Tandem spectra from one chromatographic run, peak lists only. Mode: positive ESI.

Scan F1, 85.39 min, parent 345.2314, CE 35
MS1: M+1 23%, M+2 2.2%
161.1588;4% / 163.1062;6% / 173.0286;13% / 175.0623;4% / 177.0367;5%
187.0264;27% / 189.1727;7% / 195.0775;13% / 201.0859;13% / 207.0781;31%
215.1841;7% / 221.2167;7% / 229.2654;8% / 231.2552;7% / 233.2489;6%
235.0640;9% / 243.1957;6% / 245.0677;36% / 246.1482;8% / 247.2070;13%
257.1531;4% / 261.2267;4% / 267.3248;6% / 271.2208;5% / 273.1900;14%
285.2072;100% / 299.3703;8% / 309.2649;7% / 326.7904;4%

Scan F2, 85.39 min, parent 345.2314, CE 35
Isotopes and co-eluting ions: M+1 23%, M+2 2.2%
161.1054;7% / 163.1225;6% / 173.0475;13% / 175.1077;5% / 177.0847;7%
187.0717;32% / 188.0820;6% / 189.1144;8% / 195.0394;15% / 201.1740;16%
207.1064;36% / 208.2113;7% / 214.9867;9% / 221.1791;9% / 229.0716;10%
231.1763;7% / 233.1739;5% / 235.1389;8% / 243.2180;6% / 245.0904;40%
246.1615;15% / 247.2281;20% / 257.2053;6% / 261.2029;8% / 271.1444;5%
273.2463;13% / 285.2428;100% / 286.3195;28% / 299.3600;9% / 303.3194;4%
309.2744;6% / 327.2822;34% / 328.3853;13%

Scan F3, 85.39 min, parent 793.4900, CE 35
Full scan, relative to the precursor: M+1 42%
360.1708;10% / 403.4745;9% / 407.3439;10% / 421.4258;11% / 441.4327;14%
446.3699;17% / 457.5263;12% / 506.0555;14% / 529.5930;18% / 551.4781;100%
555.2899;9% / 559.5016;9% / 561.6122;10% / 563.8431;15% / 575.4673;13%
603.5927;10% / 620.8229;16% / 621.6744;15% / 626.4167;9% / 647.6230;10%
651.6839;9% / 663.4090;22% / 675.5375;12% / 681.7084;29% / 693.6110;37%
695.6804;17% / 713.9363;17% / 717.7822;9% / 721.7681;21% / 734.9877;10%
749.1592;9% / 757.4623;11% / 758.3106;10% / 761.7145;10% / 765.7066;24%
775.6595;78%

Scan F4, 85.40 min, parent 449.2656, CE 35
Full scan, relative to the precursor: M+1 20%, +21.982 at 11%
169.0089;7% / 245.1422;6% / 263.2164;6% / 337.2982;100% / 430.7334;12%
431.3741;30%

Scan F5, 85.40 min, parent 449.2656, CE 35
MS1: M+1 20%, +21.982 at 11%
169.0224;13% / 245.1209;8% / 246.2467;7% / 263.2227;6% / 337.2888;100%
338.3793;71% / 345.2764;7% / 418.9023;4% / 431.3048;40% / 432.3405;32%

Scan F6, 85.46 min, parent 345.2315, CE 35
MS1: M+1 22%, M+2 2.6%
161.0030;8% / 163.0420;5% / 173.0871;13% / 175.0746;4% / 177.0880;5%
187.0753;25% / 189.0533;6% / 195.1138;12% / 201.0746;16% / 207.0901;30%
215.1716;11% / 221.0892;9% / 229.2051;10% / 231.2238;9% / 233.0617;6%
235.1980;11% / 243.1121;8% / 245.1309;39% / 246.1921;10% / 247.1483;19%
257.2708;6% / 261.2888;7% / 267.2202;5% / 273.2309;12% / 285.2466;100%
299.3700;8% / 309.1953;9% / 326.7278;5% / 327.3495;35%

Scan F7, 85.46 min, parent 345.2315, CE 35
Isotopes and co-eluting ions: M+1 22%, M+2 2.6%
161.0776;8% / 163.0829;6% / 173.1312;14% / 175.0566;6% / 177.1246;5%
187.0072;35% / 188.1315;7% / 189.0360;7% / 195.1432;13% / 201.1161;16%
207.0790;33% / 208.1441;6% / 215.1620;9% / 221.0807;9% / 229.1164;12%
231.1864;8% / 233.1851;5% / 235.2069;10% / 243.2041;8% / 245.1242;43%
246.1561;14% / 247.1565;20% / 248.2544;4% / 257.1140;5% / 261.2283;6%
271.0866;5% / 273.2379;15% / 285.2399;100% / 286.2593;32% / 299.2414;9%
309.3184;7% / 327.2722;36% / 328.2657;13%

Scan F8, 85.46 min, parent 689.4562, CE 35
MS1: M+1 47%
221.1785;5% / 315.2448;5% / 339.1441;5% / 347.2784;10% / 353.1265;5%
363.0833;10% / 372.3249;5% / 383.1821;11% / 391.4072;7% / 403.4737;9%
407.3508;11% / 413.4400;6% / 457.1768;5% / 471.2233;5% / 475.4857;5%
482.4326;7% / 487.3806;5% / 489.1009;5% / 494.4471;8% / 495.5630;28%
507.2157;17% / 515.5156;6% / 517.1209;11% / 527.3893;6% / 539.3077;5%
545.0701;5% / 587.8312;4% / 589.5577;12% / 625.5176;6% / 629.5924;8%
644.0012;10% / 645.5944;6% / 652.7084;10% / 656.5820;11% / 671.3993;100%
674.4985;10%

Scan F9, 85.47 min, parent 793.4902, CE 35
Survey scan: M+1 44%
245.2201;5% / 251.3075;6% / 288.1448;5% / 299.1662;7% / 335.1321;11%
361.0914;5% / 363.1635;7% / 398.8341;6% / 447.4933;5% / 478.7541;9%
514.4891;9% / 515.4125;17% / 527.5386;4% / 533.4523;9% / 537.3249;8%
547.6776;17% / 551.4836;100% / 567.5471;10% / 573.2553;9% / 581.5107;5%
590.8696;4% / 594.8492;6% / 645.7747;10% / 647.2556;11% / 663.8106;6%
694.7507;6% / 705.5933;6% / 717.6953;12% / 729.4697;5% / 733.6160;13%
747.4396;10% / 749.0912;11% / 757.0078;6% / 757.7736;19% / 775.3240;59%
776.4736;11%

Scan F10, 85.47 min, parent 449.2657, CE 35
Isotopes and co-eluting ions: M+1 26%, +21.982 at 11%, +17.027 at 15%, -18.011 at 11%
169.0141;7% / 245.1991;5% / 263.3201;6% / 337.3739;100% / 431.2227;42%

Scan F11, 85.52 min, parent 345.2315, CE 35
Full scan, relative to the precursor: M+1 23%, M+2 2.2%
161.1029;7% / 163.1400;6% / 173.0445;13% / 175.1024;7% / 177.1358;6%
187.0873;30% / 188.0686;5% / 189.0522;8% / 195.0676;12% / 201.1729;17%
207.0723;30% / 208.0895;7% / 215.0670;9% / 221.1217;9% / 229.1131;10%
231.2078;9% / 235.1856;8% / 243.2297;9% / 245.1263;40% / 246.1814;18%
247.1585;23% / 261.1695;6% / 273.3073;12% / 285.2173;100% / 286.2245;26%
299.2709;9% / 303.2513;5% / 309.2971;8% / 327.2866;31% / 328.2701;12%

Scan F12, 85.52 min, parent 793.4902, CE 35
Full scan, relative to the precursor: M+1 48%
271.2793;10% / 282.7515;19% / 327.3506;10% / 345.2209;17% / 367.2896;13%
457.2898;15% / 486.4694;14% / 490.6813;12% / 505.4775;13% / 514.5008;21%
515.5842;15% / 549.7348;19% / 551.4732;100% / 554.5667;17% / 557.4147;22%
575.7613;20% / 603.7690;27% / 613.8834;22% / 617.9587;17% / 663.6266;12%
664.5994;12% / 678.6522;18% / 689.0775;12% / 689.8184;12% / 697.9587;19%
703.8959;12% / 708.5682;10% / 715.8254;15% / 733.2462;36% / 736.4443;10%
749.6590;9% / 752.0784;10% / 757.3867;13% / 761.3597;17% / 774.5620;35%
775.7313;92%

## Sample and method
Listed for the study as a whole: Petroselinum crispum, blank sample
Mass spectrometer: LTQ-FT (Thermo Fisher Scientific)
Sample: cultivar: Paramount; tissue: root; treatment: cultivation shelf grown, 15N labeled; organism: Petroselinum crispum
Data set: LC-MS analysis of parsley
Repository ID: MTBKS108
